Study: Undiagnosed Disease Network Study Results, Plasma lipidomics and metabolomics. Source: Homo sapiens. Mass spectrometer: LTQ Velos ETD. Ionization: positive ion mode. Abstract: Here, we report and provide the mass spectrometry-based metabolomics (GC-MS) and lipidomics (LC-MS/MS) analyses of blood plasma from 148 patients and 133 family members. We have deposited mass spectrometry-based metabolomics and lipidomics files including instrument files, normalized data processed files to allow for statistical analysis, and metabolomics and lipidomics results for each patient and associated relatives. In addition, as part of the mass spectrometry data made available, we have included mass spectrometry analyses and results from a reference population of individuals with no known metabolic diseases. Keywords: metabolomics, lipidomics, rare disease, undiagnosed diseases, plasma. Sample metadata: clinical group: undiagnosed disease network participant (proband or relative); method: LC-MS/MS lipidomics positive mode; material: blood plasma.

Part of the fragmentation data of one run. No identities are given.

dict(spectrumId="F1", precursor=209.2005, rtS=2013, mz=[100.0296,107.1440,121.0771,136.1377,139.0359,148.9561,149.9037,152.1322,153.1319,166.9559,167.8904,177.0983,182.2117,191.1150], intensity=[15,1,1,1,34,100,2,3,9,49,7,2,47,66])

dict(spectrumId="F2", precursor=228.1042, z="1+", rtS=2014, mz=[88.0306,100.0685,101.1025,109.9362,114.1033,123.1576,129.0882,133.9047,140.0966,141.0200,142.0028,143.1278,156.0293,167.9719,170.0515,175.1497,180.1998,182.1179,184.0859,187.0211,188.0138,191.8598,199.2555,200.1122,210.1088,211.1751], intensity=[14,6,6,6,13,11,10,6,25,10,44,27,4,100,21,24,9,9,10,65,14,6,4,4,35,61])

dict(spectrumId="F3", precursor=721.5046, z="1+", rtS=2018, mz=[306.2214,352.1793,357.1631,397.2872,414.2112,442.3596,483.5867,492.8566,537.8789,543.2759,554.7936,579.9672,595.0790,596.5249,597.4512,603.9882,618.3379,635.5900,636.2670,637.0730,639.0348,648.5826,660.7293,661.4517,662.9203,663.7838,675.5698,677.6586,679.8954,682.6767,685.6974,694.3505,702.3482,703.5959,704.5377,712.0057], intensity=[19,41,23,27,17,28,34,21,62,18,33,26,21,38,41,18,33,36,81,22,41,56,23,55,53,47,31,30,23,37,19,46,27,100,45,33])

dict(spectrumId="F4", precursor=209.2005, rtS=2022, mz=[69.0344,81.0628,83.0701,85.1158,95.1132,100.1084,124.0516,135.0229,139.1060,146.9424,148.9270,149.9063,151.1163,153.1572,163.0308,167.0751,167.9225,180.1062,181.0246,182.1275,190.9397], intensity=[2,2,2,1,3,8,3,2,41,1,100,4,2,10,1,33,6,1,2,41,74])

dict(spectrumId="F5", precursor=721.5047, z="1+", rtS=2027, mz=[254.2248,301.9895,351.1805,352.3257,353.3458,397.2190,442.3369,443.3247,465.3842,487.3117,492.5643,501.1926,548.4628,576.5463,578.3663,581.4695,586.0777,594.4202,595.4687,597.6743,598.5805,602.1332,603.0453,605.2446,620.9871,625.8817,635.8574,636.5984,645.4816,660.9359,663.6100,683.2395,685.3621,686.5719,703.5053,704.4310], intensity=[10,30,19,45,21,41,14,21,27,16,22,9,13,10,9,20,11,13,15,31,25,19,22,17,14,15,81,70,12,34,56,14,36,17,100,26])

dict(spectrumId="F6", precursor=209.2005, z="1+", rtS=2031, mz=[100.1057,139.0521,148.9603,149.8850,153.1148,167.0377,168.0503,173.0384,182.1896,190.9979,192.0164], intensity=[12,24,100,4,6,41,4,1,33,63,2])

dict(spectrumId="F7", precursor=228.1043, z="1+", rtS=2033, mz=[88.0245,92.0342,100.0706,114.1126,127.0063,142.1054,143.1352,152.0623,153.9403,157.1586,159.9351,166.0874,167.9952,169.1146,170.0381,182.2295,186.0622,187.1051,187.9950,193.1521,203.9997,209.2115,210.1530,211.1726,212.0775], intensity=[12,6,14,11,6,30,6,10,16,4,4,6,46,34,85,7,22,100,19,12,9,7,13,53,12])

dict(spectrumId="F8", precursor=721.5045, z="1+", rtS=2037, mz=[184.0670,285.2659,299.2118,351.2565,352.2943,353.3738,356.2556,397.4429,441.4402,442.2479,445.2429,447.3239,468.1976,469.2141,497.4999,547.3564,560.1653,578.8458,580.4669,581.6205,597.6743,602.3441,603.7974,619.8244,636.3911,637.8622,661.6474,663.4523,676.4283,677.6644,685.6646,692.7911,702.7267,703.6994,706.4006,712.8004], intensity=[7,14,8,25,13,17,11,18,9,10,10,16,13,8,11,9,9,8,29,14,10,12,10,8,100,9,36,61,14,9,28,9,43,36,23,13])

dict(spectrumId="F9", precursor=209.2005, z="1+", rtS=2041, mz=[96.9436,100.0361,110.0332,125.0354,135.0860,136.1762,139.1524,148.9501,150.0720,150.9437,152.0400,166.1290,166.9633,167.9748,176.9816,180.0288,180.9055,182.1126,189.8499,190.9148,192.1388,194.0012], intensity=[1,17,1,3,2,1,37,100,5,2,3,9,57,3,1,1,2,52,3,76,4,1])

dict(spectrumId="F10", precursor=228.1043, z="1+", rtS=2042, mz=[72.1020,86.0477,99.0067,109.9870,130.0247,140.1768,141.0475,141.9896,156.0950,167.0985,167.9949,169.9044,181.9837,184.0067,186.1042,186.9987,193.0938,210.0574,211.1868], intensity=[7,6,5,14,9,6,8,5,9,29,100,67,35,12,36,88,42,48,92])
